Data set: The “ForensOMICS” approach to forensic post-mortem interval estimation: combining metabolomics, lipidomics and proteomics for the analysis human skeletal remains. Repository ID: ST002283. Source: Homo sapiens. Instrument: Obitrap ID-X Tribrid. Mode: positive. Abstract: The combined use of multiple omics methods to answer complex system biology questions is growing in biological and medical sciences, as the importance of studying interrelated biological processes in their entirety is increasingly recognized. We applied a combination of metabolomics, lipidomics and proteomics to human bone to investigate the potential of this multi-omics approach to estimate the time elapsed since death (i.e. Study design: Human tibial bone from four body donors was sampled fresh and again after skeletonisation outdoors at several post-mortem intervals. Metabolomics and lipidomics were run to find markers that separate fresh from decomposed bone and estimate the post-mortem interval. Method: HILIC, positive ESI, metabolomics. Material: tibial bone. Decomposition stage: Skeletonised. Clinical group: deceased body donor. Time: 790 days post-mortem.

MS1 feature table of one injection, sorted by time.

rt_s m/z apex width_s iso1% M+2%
485 269.1716 8.0e4 6 - -
485 297.1318 7.8e4 3 - -
485 141.9582 1.4e5 3 - -
485 271.1759 1.3e5 4 13 -
485 309.1317 1.1e5 3 - -
485 448.1589 7.6e4 3 - -
485 410.2033 6.8e4 6 - -
486 120.0805 3.0e5 3 8 -
486 126.0547 2.6e5 5 - -
486 330.2129 1.2e5 4 17 -
486 428.2038 9.9e4 5 20 -
486 422.1435 9.6e4 4 - -
486 365.1573 9.6e4 10 - -
486 394.1849 8.1e4 9 - -
486 529.2609 6.7e4 7 - -
487 241.9974 1.4e5 5 - -
487 384.1878 1.3e5 6 - -
487 371.2288 1.0e5 8 - -
487 182.9847 1.0e5 5 - -
488 112.8954 7.9e4 8 - -
488 274.8727 2.8e5 6 - -
488 126.0546 2.5e5 5 - -
488 542.7304 2.0e5 3 - -
488 292.8447 1.6e5 4 - -
488 526.7565 1.5e5 4 - -
488 146.1050 1.2e5 5 - -
488 208.8835 7.7e4 5 - -
488 460.7680 7.4e4 3 - -
488 610.7176 7.0e4 3 - -
488 280.8179 6.8e4 5 - -
489 122.9242 3.3e5 3 - -
489 120.0804 2.3e5 3 - -
489 313.8518 1.5e5 6 - -
489 458.7695 1.3e5 3 - -
489 442.7956 1.1e5 4 - -
489 544.7286 1.1e5 3 - -
489 190.9115 7.9e4 6 - -
489 358.8343 7.4e4 5 - -
489 510.7826 7.4e4 5 - -
489 694.6791 7.2e4 3 - -
